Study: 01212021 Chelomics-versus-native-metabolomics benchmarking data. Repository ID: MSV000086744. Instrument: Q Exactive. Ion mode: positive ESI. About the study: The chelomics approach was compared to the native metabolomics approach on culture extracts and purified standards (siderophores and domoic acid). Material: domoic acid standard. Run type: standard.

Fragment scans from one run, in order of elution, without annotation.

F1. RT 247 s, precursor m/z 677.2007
312.145,100
266.139,51
677.205,43
384.074,38
322.074,26
366.066,24
320.059,21
340.084,15
294.079,13
248.129,10
220.134,9
278.079,9
193.122,8
276.068,8
127.979,7
155.974,7
338.070,7
230.061,5
301.268,5
232.078,5
175.112,5

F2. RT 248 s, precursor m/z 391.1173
368.102,100
350.091,94
149.024,65
306.101,20
251.096,19
278.106,15
264.091,13
280.122,9
324.113,8
246.081,8
288.091,8
158.013,7
296.117,5
235.064,5
221.049,4
167.034,4
260.097,4
233.087,4
304.087,4
277.039,3
253.080,3
180.215,3

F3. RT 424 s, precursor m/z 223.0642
223.064,100
140.962,31
209.012,17
112.967,17
158.972,14
96.972,11
199.997,9
176.982,9
207.032,8
171.014,7
179.056,5
197.066,4
181.987,3
153.003,3
210.991,3
205.107,3
91.058,2
149.023,2
123.080,2
117.946,2
192.069,2

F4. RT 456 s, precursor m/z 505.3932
209.048,100
251.095,38
505.393,35
461.329,7
487.380,6
310.226,4
310.256,2
251.121,2
253.111,2
195.002,2
225.043,2
310.190,2
269.106,1
91.057,1
251.766,1
316.233,1
150.165,1
136.057,1
108.922,1

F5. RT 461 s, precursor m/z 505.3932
209.048,100
251.095,42
505.393,33
461.329,5
487.382,4
310.213,2
225.043,2
310.246,2
269.105,2
253.111,2
227.023,2
193.017,1
229.002,1
91.058,1

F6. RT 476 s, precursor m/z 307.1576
229.002,100
307.158,42
214.986,33
257.034,29
213.007,23
255.055,16
239.060,14
247.012,11
230.981,10
241.038,10
197.012,8
198.991,7
225.043,7
90.977,7
232.997,6
267.090,6
283.084,4
248.993,4
296.777,3

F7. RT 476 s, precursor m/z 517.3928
229.002,100
517.393,70
214.986,46
213.006,23
257.033,20
230.981,14
197.012,14
255.054,14
198.991,11
239.059,11
241.038,9
247.013,7
232.996,6
210.991,6
225.043,5
248.992,3
196.974,3
508.448,3
135.121,2

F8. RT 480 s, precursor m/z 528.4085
209.048,100
251.095,39
505.393,32
461.331,5
487.383,5
269.105,2
253.109,2
225.043,1
91.058,1
211.063,1

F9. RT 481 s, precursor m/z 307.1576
229.002,100
307.159,44
214.986,43
257.033,40
213.007,23
255.054,21
239.059,15
241.037,15
247.011,14
197.012,11
225.043,11
230.981,10
210.991,10
232.996,8
283.085,8
267.091,7
198.991,7
90.977,6
149.023,6
248.991,6
252.016,5
237.138,4

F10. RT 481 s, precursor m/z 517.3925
229.002,100
517.393,81
214.986,48
213.007,26
257.033,24
255.053,18
230.981,12
239.060,11
198.990,11
197.012,10
247.013,10
241.038,8
232.997,7
225.043,6
210.992,6
248.991,4
239.022,4
428.974,3
212.969,3
376.139,2
111.912,2
91.889,2
408.450,2

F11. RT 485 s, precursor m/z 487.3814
209.048,100
251.095,35
91.890,7
162.073,7
113.100,6

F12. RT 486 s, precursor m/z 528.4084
209.048,100
251.095,40
505.393,30
461.330,5
487.382,4
253.111,2
91.057,2
269.106,2
225.044,2
227.023,1
211.064,1

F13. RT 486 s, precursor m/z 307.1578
229.002,100
214.986,44
307.158,41
213.007,25
257.033,24
255.053,23
239.059,15
197.012,14
247.013,13
230.981,12
225.042,11
198.991,10
283.085,10
232.996,9
241.038,8
267.090,8
210.992,6
248.991,5
194.996,3
252.017,3
212.971,3
282.996,3
231.776,2
135.886,2

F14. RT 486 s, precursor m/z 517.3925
517.393,100
229.002,95
214.986,36
213.007,19
255.054,19
257.033,16
239.058,12
241.037,9
198.991,8
247.013,8
230.982,8
197.013,8
225.043,8
210.991,6
232.997,5
196.976,3
283.086,3
248.991,3
252.018,3
237.043,2
275.043,2
267.089,2
212.972,2
194.995,2
102.077,1

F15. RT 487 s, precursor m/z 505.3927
209.048,100
251.095,38
505.393,27
461.329,5
487.382,4
253.112,2
91.057,2
227.023,2
225.044,2
269.106,1

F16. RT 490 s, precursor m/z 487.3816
209.048,100
251.095,33
461.326,7
91.888,6
255.942,5
151.042,5
95.925,4
191.233,4

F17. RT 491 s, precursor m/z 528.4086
209.048,100
251.095,40
505.393,30
461.330,5
487.381,4
253.111,2
225.043,2
91.057,2
269.106,2
211.063,1
227.022,1

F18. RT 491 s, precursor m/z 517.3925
229.002,100
517.393,90
214.986,45
213.007,25
257.033,22
197.012,13
255.054,13
230.981,12
239.059,12
198.992,9
225.044,9
247.012,7
210.992,6
241.038,6
232.997,5
248.991,5
267.090,3
252.019,3
196.976,3
239.023,2
283.086,2
194.996,2
275.044,2
435.501,2
323.074,2
223.028,1
238.001,1
411.441,1
212.971,1
393.814,1
133.902,1

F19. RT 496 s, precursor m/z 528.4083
209.048,100
251.095,42
505.393,30
461.331,6
487.381,4
253.112,3
91.057,2
225.043,2
227.023,2
269.105,1
211.064,1

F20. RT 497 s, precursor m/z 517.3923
229.002,100
517.393,73
214.986,38
213.007,19
257.033,17
230.981,12
239.059,11
255.054,11
198.991,10
225.044,9
241.038,7
197.011,7
247.014,6
232.997,6
248.992,4
210.992,4
467.059,3
316.872,3
79.066,3
156.821,3

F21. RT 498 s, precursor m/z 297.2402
297.240,100
256.263,11
283.031,2
120.135,2
285.861,2
249.773,2
98.108,2
90.080,1

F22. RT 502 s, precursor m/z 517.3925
229.002,100
517.393,68
214.986,40
257.034,21
213.007,18
255.053,12
230.980,11
197.012,11
239.058,11
198.991,11
225.044,9
247.012,8
232.997,8
241.038,7
91.888,4
252.018,3
210.993,3
248.991,3
213.024,3
382.351,3
115.860,3
459.889,3
306.857,2

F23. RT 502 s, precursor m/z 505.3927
209.048,100
251.095,43
505.392,32
461.329,6
487.382,6
225.043,3
253.112,2
227.023,2
91.057,2
269.105,2
235.099,1
193.052,1

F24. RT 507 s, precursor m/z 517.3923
229.002,100
517.393,80
214.986,56
213.006,27
257.033,21
255.054,17
197.012,15
230.981,14
247.012,12
225.043,9
241.039,9
198.991,7
232.997,7
210.991,7
239.059,6
196.976,4
238.002,4
190.952,3
483.441,3
248.991,3
99.124,3
198.054,3

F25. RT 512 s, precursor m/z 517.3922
517.392,100
229.002,99
214.986,44
257.033,23
213.006,18
255.053,16
230.980,13
197.012,13
239.059,11
247.012,9
225.043,8
198.991,8
241.038,6
210.991,6
232.996,5
194.995,5
196.975,4
496.665,3
193.899,3
138.815,3
248.992,3
239.023,3
167.158,2

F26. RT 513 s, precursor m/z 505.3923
209.048,100
251.095,49
505.393,33
461.329,5
487.380,4
225.043,3
253.111,3
251.121,2
269.106,2
108.926,1
360.005,1
111.064,1
211.027,1
346.742,1
218.095,1
380.172,1
318.011,1
379.650,1
91.057,1

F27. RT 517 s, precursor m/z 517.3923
229.002,100
517.393,87
214.986,50
257.033,28
213.007,28
255.054,20
239.059,12
198.990,12
197.012,12
230.981,12
232.996,10
225.043,9
241.038,9
247.012,8
210.990,7
267.090,5
248.990,4
194.994,3
91.887,3
196.975,3
283.085,3
94.035,3

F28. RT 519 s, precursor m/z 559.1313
559.132,100
518.394,20
229.002,11
230.001,7
214.986,6
257.034,3
256.053,3
255.054,2
213.006,2
197.012,2
258.033,2
189.828,2
240.060,2
436.345,2
338.413,2
229.953,2
196.885,2
91.890,1

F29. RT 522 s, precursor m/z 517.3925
229.002,100
517.393,85
214.986,46
257.033,21
213.007,20
239.059,15
255.055,14
230.981,13
197.012,12
225.042,10
241.037,10
198.991,9
232.996,6
247.012,5
194.997,4
248.991,4
210.991,4
367.217,3
283.085,3
210.148,3

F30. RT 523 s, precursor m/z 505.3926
209.048,100
251.095,48
505.393,37
461.333,6
487.379,6
269.106,3
227.022,3
91.057,2
253.112,2
225.043,1

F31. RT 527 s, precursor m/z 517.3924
229.002,100
517.392,56
214.986,37
213.006,20
257.033,19
255.054,13
197.011,12
239.059,10
198.991,10
232.997,9
230.981,8
241.038,7
225.043,7
247.012,7
210.991,5
239.023,3
196.976,3
248.991,3
267.091,3
223.029,2
139.985,2
83.973,2
321.793,2
103.880,2

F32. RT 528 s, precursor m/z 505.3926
209.048,100
251.095,37
505.393,26
461.330,4
487.381,3
227.022,2
91.057,2
225.043,2
269.108,1
281.213,1
193.054,1
253.111,1
211.063,1
193.017,1

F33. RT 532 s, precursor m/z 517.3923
229.002,100
517.392,74
214.986,50
213.007,23
257.033,19
255.054,16
198.991,12
239.059,12
197.012,11
247.012,11
241.038,11
230.981,9
225.043,9
232.997,7
210.991,7
310.680,6
248.989,4
194.995,4
223.027,4
196.975,3

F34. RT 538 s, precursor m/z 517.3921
229.002,100
517.392,95
214.986,45
257.033,29
213.007,28
255.053,18
230.980,16
239.060,13
197.012,12
198.992,11
225.042,8
247.012,8
232.997,7
210.990,6
248.992,6
241.038,5
224.246,3
322.049,3
480.179,3
137.002,3

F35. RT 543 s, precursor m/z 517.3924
229.002,100
517.392,91
214.986,40
213.007,25
257.033,24
255.053,14
239.059,10
247.012,10
230.982,10
198.991,10
241.038,9
197.012,8
225.042,7
310.713,6
310.747,5
210.991,5
232.995,4
248.992,4
267.091,3
239.021,3
196.976,3
283.085,3
496.775,3
238.001,3
310.674,3
383.745,3
507.688,3
93.015,2

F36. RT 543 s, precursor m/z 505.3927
209.048,100
251.095,38
505.393,31
487.383,4
461.332,3
310.745,3
310.711,3
253.113,2
227.022,2
225.044,2
91.058,1
111.071,1

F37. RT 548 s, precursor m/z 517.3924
229.002,100
517.392,83
214.986,56
213.007,23
257.033,22
230.981,14
255.054,13
197.012,11
239.058,10
247.013,10
198.991,9
225.043,8
241.038,7
210.991,7
232.996,7
310.703,7
310.745,6
238.001,4
248.991,3
275.045,3
194.996,3
260.769,2
252.018,2
510.594,2
473.720,2
155.130,2
194.179,2

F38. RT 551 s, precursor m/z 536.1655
299.062,100
281.051,25
149.045,23
167.056,23
344.977,16
415.037,14
91.058,8
359.030,8
239.095,6
283.030,6
503.106,6
225.043,5
221.085,4
223.063,3
310.777,3
310.745,3
518.396,2
290.825,1

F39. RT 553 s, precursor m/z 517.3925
229.002,100
517.393,87
214.986,44
257.033,26
213.007,22
255.054,15
247.012,11
197.012,10
241.038,10
230.981,10
239.059,10
232.997,9
198.991,9
225.043,8
210.991,6
196.974,5
91.888,4
239.022,4
283.085,4
194.997,3
267.089,3
248.991,3
214.829,3
215.858,2
191.175,2

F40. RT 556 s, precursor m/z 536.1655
299.062,100
281.051,25
149.045,25
167.055,23
344.977,16
415.037,13
91.057,9
359.029,9
239.095,8
283.030,6
225.043,6
221.084,5
503.108,5
223.064,5
341.018,2
297.083,1
326.965,1
324.985,1
519.138,1
